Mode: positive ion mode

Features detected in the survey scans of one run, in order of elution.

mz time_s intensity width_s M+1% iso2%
453.844 66 2.0e1 5 - -
332.929 66 1.8e1 8 - -
298.092 66 1.4e1 8 - -
361.961 67 1.9e1 11 - -
131.032 67 1.5e1 11 - -
395.932 67 1.1e1 7 - -
237.947 67 9.6e0 12 - -
270.983 68 2.0e1 9 - -
580.862 68 1.9e1 10 - -
491.970 69 2.4e1 14 - -
565.899 69 2.3e1 7 - -
448.838 69 1.9e1 12 - -
104.999 69 7.1e0 7 - -
624.979 70 1.7e1 5 - -
259.954 70 1.2e1 7 - -
368.967 71 1.7e1 9 - -
177.037 72 1.8e1 6 - -
100.506 73 2.2e1 10 - -
411.011 73 2.0e1 10 - -
144.964 73 1.8e1 12 - -
161.970 73 1.6e1 8 - -
308.967 73 1.5e1 6 - -
382.839 73 1.0e1 10 - -
310.964 74 1.3e1 10 - -
160.948 77 1.5e1 9 - -
110.009 77 1.3e1 16 - -
221.078 78 1.3e1 17 - -
380.847 78 1.1e1 8 - -
109.969 78 4.1e0 5 - -
130.967 79 2.4e1 11 - -
384.844 79 1.4e1 10 - -
299.083 80 1.3e1 6 - -
124.958 80 1.2e1 7 - -
162.951 80 8.1e0 7 - -
223.063 81 2.3e1 18 - -
262.964 81 2.0e1 8 - -
340.993 81 1.6e1 6 - -
104.110 81 7.1e0 7 - -
145.050 82 1.3e1 5 - -
128.950 83 2.4e1 12 - -
497.967 83 1.9e1 7 - -
112.961 83 9.3e0 10 - -
117.932 84 1.0e1 11 - -
155.004 86 9.1e0 9 - -
185.979 87 2.0e1 7 - -
125.969 87 1.9e1 11 - -
189.036 88 1.4e1 9 - -
163.969 89 1.0e1 5 - -
627.992 90 2.1e1 6 - -
148.061 90 1.3e1 11 - -
129.018 91 2.3e1 8 - -
145.051 91 2.3e1 6 - -
153.968 91 1.1e1 13 - -
114.038 92 1.9e1 6 - -
498.963 92 1.4e1 5 - -
490.966 93 2.0e1 6 - -
101.506 93 1.4e1 3 - -
102.965 93 1.2e1 8 - -
133.974 94 1.1e1 17 - -
383.841 95 1.7e1 7 - -
380.837 95 1.3e1 8 - -
161.972 95 1.1e1 10 - -
233.968 95 1.0e1 8 - -
103.963 96 1.6e1 20 - -
379.848 96 1.2e1 5 - -
137.962 97 2.3e1 10 - -
138.973 98 1.8e1 12 - -
100.011 98 1.3e1 12 - -
117.015 99 1.4e1 7 - -
516.913 100 1.7e1 6 - -
171.971 101 1.5e1 8 - -
155.001 101 1.5e1 8 - -
429.827 101 1.0e1 9 - -
188.979 101 9.1e0 10 - -
125.965 102 2.4e1 19 - -
431.828 102 8.1e0 9 - -
172.979 102 5.1e0 10 - -
306.957 103 2.4e1 9 - -
161.967 104 1.2e1 11 - -
128.029 104 9.5e0 18 - -
179.071 108 1.3e1 11 - -
117.934 108 1.1e1 6 - -
169.977 108 1.0e1 7 - -
492.767 108 7.1e0 9 - -
406.742 108 5.1e0 6 - -
128.952 109 2.1e1 29 - -
301.863 109 1.2e1 5 - -
144.966 111 2.1e1 8 - -
108.960 111 1.5e1 14 - -
110.977 111 1.3e1 19 - -
100.955 111 1.3e1 10 - -
201.008 111 9.5e0 8 - -
380.839 113 1.6e1 17 - -
221.082 113 1.3e1 9 - -
156.971 114 1.4e1 8 - -
444.764 114 9.0e0 10 - -
133.974 115 1.7e1 6 - -
384.840 115 1.5e1 12 - -
126.967 115 1.3e1 22 - -
391.275 115 8.1e0 10 - -
